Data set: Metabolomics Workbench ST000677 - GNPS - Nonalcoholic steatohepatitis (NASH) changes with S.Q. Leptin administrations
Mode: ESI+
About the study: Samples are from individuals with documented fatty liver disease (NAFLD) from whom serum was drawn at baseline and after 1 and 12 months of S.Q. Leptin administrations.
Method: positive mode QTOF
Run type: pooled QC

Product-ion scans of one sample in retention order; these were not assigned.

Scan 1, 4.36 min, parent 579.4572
mzs: [301.1411, 543.4800, 544.4838, 561.4887, 562.4944, 579.4578]
intensities: [96, 7, 4, 9, 13, 100]

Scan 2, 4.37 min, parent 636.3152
mzs: [589.2867, 619.2957, 636.3193]
intensities: [14, 100, 19]

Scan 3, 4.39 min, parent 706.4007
mzs: [88.1111, 184.0721, 184.0853, 243.2085, 301.1293, 316.1827, 316.2036, 321.2530, 413.2669, 414.3037, 414.3342, 415.3120, 427.2737, 428.2777, 428.2904, 586.3780, 643.4014, 643.4354, 646.1259, 646.1736, 647.4210, 648.4862, 648.5114, 671.4278, 671.4753, 671.5293, 675.3321, 689.4158, 689.5363]
intensities: [26, 18, 8, 6, 20, 5, 16, 7, 42, 66, 5, 100, 33, 33, 5, 13, 18, 7, 13, 7, 10, 24, 7, 10, 24, 38, 10, 28, 7]

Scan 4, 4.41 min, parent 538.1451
mzs: [207.0321, 223.0626, 281.0508, 297.0823, 299.0621, 503.1104, 521.1205, 538.1443]
intensities: [34, 100, 94, 14, 23, 11, 50, 55]

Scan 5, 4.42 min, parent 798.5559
mzs: [149.0242, 184.0733, 279.1582, 391.2826, 739.4775, 780.5536, 798.5627]
intensities: [8, 17, 4, 61, 4, 100, 85]

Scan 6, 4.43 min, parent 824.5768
mzs: [184.0725, 806.5615, 824.5726]
intensities: [14, 87, 100]

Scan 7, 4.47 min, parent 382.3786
mzs: [59.0621, 102.1274, 103.1313, 301.1433, 324.3259, 365.3423, 382.3796]
intensities: [49, 11, 6, 4, 7, 6, 100]

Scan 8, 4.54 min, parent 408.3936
mzs: [149.0231, 167.0338, 279.1596, 391.2852]
intensities: [100, 15, 12, 68]

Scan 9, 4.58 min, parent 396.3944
mzs: [59.0629, 338.3408, 396.3964]
intensities: [100, 14, 77]

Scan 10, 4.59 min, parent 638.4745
mzs: [301.1390, 621.3110]
intensities: [15, 100]

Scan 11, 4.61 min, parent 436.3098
mzs: [149.0221, 167.0318, 279.1539, 376.2920, 391.2833, 419.1642, 419.3069, 419.3243]
intensities: [22, 4, 4, 6, 27, 100, 4, 5]

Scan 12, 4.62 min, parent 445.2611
mzs: [59.0600, 97.0989, 164.9839, 167.0676, 179.0023, 236.9397, 247.0686, 268.2769, 312.3036, 384.9938, 427.2499, 427.3573, 428.3740, 428.3891]
intensities: [5, 4, 10, 13, 12, 6, 5, 7, 9, 8, 100, 19, 23, 4]

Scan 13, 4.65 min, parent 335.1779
mzs: [57.0722, 98.9765, 119.0820, 149.0256, 160.0771, 213.1635, 215.1360, 215.1577, 223.0476, 223.0551, 243.1709, 271.2014, 271.2153, 277.1409, 279.1147, 281.1399, 283.1329, 283.1507, 335.1778]
intensities: [4, 1, 2, 9, 2, 6, 2, 3, 6, 2, 11, 17, 7, 2, 19, 4, 2, 2, 100]

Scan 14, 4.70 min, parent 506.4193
mzs: [88.1118, 147.0209, 171.1392, 321.0239, 377.0941, 377.1864, 433.1507, 433.2300, 433.2619, 446.3672, 471.2244, 489.2077, 489.2250, 489.3025, 489.3165, 489.3899, 504.8152, 506.4256]
intensities: [53, 4, 8, 5, 30, 12, 6, 3, 12, 4, 5, 9, 29, 4, 11, 4, 4, 100]

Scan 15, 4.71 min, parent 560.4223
mzs: [88.1135, 231.9898, 524.4625, 525.4164, 525.4358, 543.4297, 560.4216]
intensities: [22, 1, 8, 4, 4, 4, 100]

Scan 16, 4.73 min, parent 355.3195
mzs: [111.1234, 267.0040, 321.3031, 337.3073, 338.3428, 355.3187]
intensities: [5, 5, 7, 17, 100, 8]

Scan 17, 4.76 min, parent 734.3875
mzs: [114.0900, 509.1887, 565.2425, 621.3110, 734.3947]
intensities: [5, 7, 6, 100, 81]

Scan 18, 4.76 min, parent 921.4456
mzs: [301.1422, 643.2920, 921.4457]
intensities: [15, 100, 70]

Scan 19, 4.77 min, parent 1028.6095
mzs: [509.1897, 565.2542, 621.3121, 638.3385, 1028.6155]
intensities: [5, 7, 100, 41, 14]

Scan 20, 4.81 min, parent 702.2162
mzs: [207.0322, 223.0634, 266.9992, 281.0511, 297.0818, 315.0929, 341.0185, 355.0708, 371.1021, 429.0894, 445.1210, 519.1379, 644.2976, 667.1739, 685.1890, 702.2147]
intensities: [4, 16, 11, 19, 12, 3, 29, 65, 66, 49, 48, 4, 6, 18, 3, 100]

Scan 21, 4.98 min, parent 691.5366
mzs: [184.0725, 301.1412, 413.2662, 691.5382]
intensities: [9, 30, 100, 34]

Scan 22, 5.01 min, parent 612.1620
mzs: [207.0333, 223.0621, 266.9976, 281.0516, 297.0841, 299.0633, 355.0702, 357.0590, 371.0990, 413.2845, 432.4028, 433.3965, 457.0233, 487.0443, 487.0646, 505.0944, 507.9262, 571.3000, 577.2063, 595.1424, 595.1692, 612.1626]
intensities: [8, 19, 12, 57, 30, 16, 70, 5, 22, 5, 10, 17, 4, 4, 7, 11, 4, 4, 5, 15, 3, 100]

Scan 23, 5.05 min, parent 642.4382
mzs: [105.0720, 385.2906, 505.3564, 513.2079, 601.4252, 601.4439, 601.4676, 607.1368, 607.3907, 625.3263, 625.4073, 625.4352, 642.4447]
intensities: [13, 9, 14, 4, 4, 4, 8, 5, 5, 14, 100, 40, 95]

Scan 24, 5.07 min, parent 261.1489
mzs: [59.0600, 98.9762, 99.9808, 140.0007, 140.9999, 158.9888, 159.0314, 159.9145, 160.0038, 160.0145, 160.0377, 164.9565, 201.0634, 220.0214, 242.9442]
intensities: [11, 100, 14, 51, 47, 52, 14, 14, 66, 14, 32, 14, 83, 5, 17]

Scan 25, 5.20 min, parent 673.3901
mzs: [59.0608, 133.0989, 184.0713, 342.0186, 416.0383, 550.0274, 656.0956, 673.3969]
intensities: [30, 18, 100, 14, 47, 36, 40, 40]

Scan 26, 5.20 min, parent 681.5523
mzs: [280.2648, 498.4875, 509.1721, 565.2455, 621.3155, 622.4817, 681.5523]
intensities: [1, 12, 1, 2, 11, 24, 100]

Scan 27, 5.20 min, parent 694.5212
mzs: [474.4654, 492.4811, 579.5349, 664.9821, 694.5175]
intensities: [5, 7, 60, 7, 100]

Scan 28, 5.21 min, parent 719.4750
mzs: [184.0724, 219.1721, 441.3058, 496.2643, 496.2830, 616.3596, 616.4111, 617.1776, 681.5760, 697.5051, 697.5515, 702.4418]
intensities: [35, 90, 5, 6, 10, 4, 35, 23, 6, 5, 7, 100]

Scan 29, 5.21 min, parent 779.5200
mzs: [184.0727, 514.4615, 638.4555, 697.5226, 779.5304]
intensities: [4, 8, 22, 81, 100]

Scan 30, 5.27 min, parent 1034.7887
mzs: [413.2664, 414.2675, 514.4600, 638.4348, 638.4582, 643.2925, 643.3135, 644.2913, 697.5232, 976.6640, 999.7565, 1034.7903]
intensities: [17, 10, 4, 5, 10, 13, 6, 28, 90, 5, 5, 100]

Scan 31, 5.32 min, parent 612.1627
mzs: [207.0323, 223.0622, 266.9989, 281.0507, 297.0824, 299.0629, 355.0696, 371.1009, 373.0867, 595.1393, 612.1599]
intensities: [12, 35, 7, 95, 65, 9, 100, 8, 9, 27, 93]

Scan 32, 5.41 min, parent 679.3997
mzs: [59.0621, 184.0722, 185.0762, 621.3486, 677.2322, 677.3340, 679.3944]
intensities: [6, 12, 2, 5, 1, 1, 100]

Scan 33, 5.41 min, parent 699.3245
mzs: [119.0838, 119.1031, 120.0904, 146.9797, 184.0773, 421.3435, 516.4770, 595.1597, 636.4435, 639.1420, 639.1652, 640.4674, 653.4492, 653.4600, 654.4539, 664.4851, 675.5254]
intensities: [28, 4, 7, 7, 9, 23, 39, 11, 6, 6, 30, 84, 4, 10, 100, 4, 4]

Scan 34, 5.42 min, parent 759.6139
mzs: [184.0732, 701.5607]
intensities: [25, 100]

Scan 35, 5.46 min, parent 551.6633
mzs: [59.0623, 469.3227, 469.3748, 491.2460, 501.4622, 533.4819, 533.4960, 534.4908, 551.6698]
intensities: [13, 6, 22, 4, 3, 3, 2, 2, 100]

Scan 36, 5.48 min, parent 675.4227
mzs: [184.0735, 617.1871, 657.5316, 675.4230]
intensities: [41, 2, 2, 100]

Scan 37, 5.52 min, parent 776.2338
mzs: [223.0635, 266.9985, 281.0511, 297.0828, 341.0183, 355.0706, 371.1017, 389.1117, 415.0366, 429.0897, 445.1218, 503.1091, 519.1391, 741.1970, 776.2333]
intensities: [9, 8, 23, 10, 20, 51, 65, 5, 4, 34, 36, 25, 10, 27, 100]

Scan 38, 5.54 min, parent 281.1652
mzs: [149.0233, 150.0270, 151.0279, 206.0885, 207.0930, 281.1635]
intensities: [54, 83, 100, 7, 20, 23]

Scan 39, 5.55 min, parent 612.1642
mzs: [207.0322, 223.0629, 267.0034, 281.0514, 297.0786, 299.0582, 355.0681, 371.1017, 371.1174, 373.0778, 400.9771, 487.0645, 505.0766, 595.1318, 595.1688, 612.1630]
intensities: [7, 18, 8, 42, 30, 2, 51, 13, 5, 6, 3, 5, 3, 16, 4, 100]

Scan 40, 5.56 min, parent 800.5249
mzs: [184.0717, 595.4815, 617.4501, 741.4380, 742.5341, 782.5693, 800.5284]
intensities: [3, 1, 11, 13, 1, 1, 100]
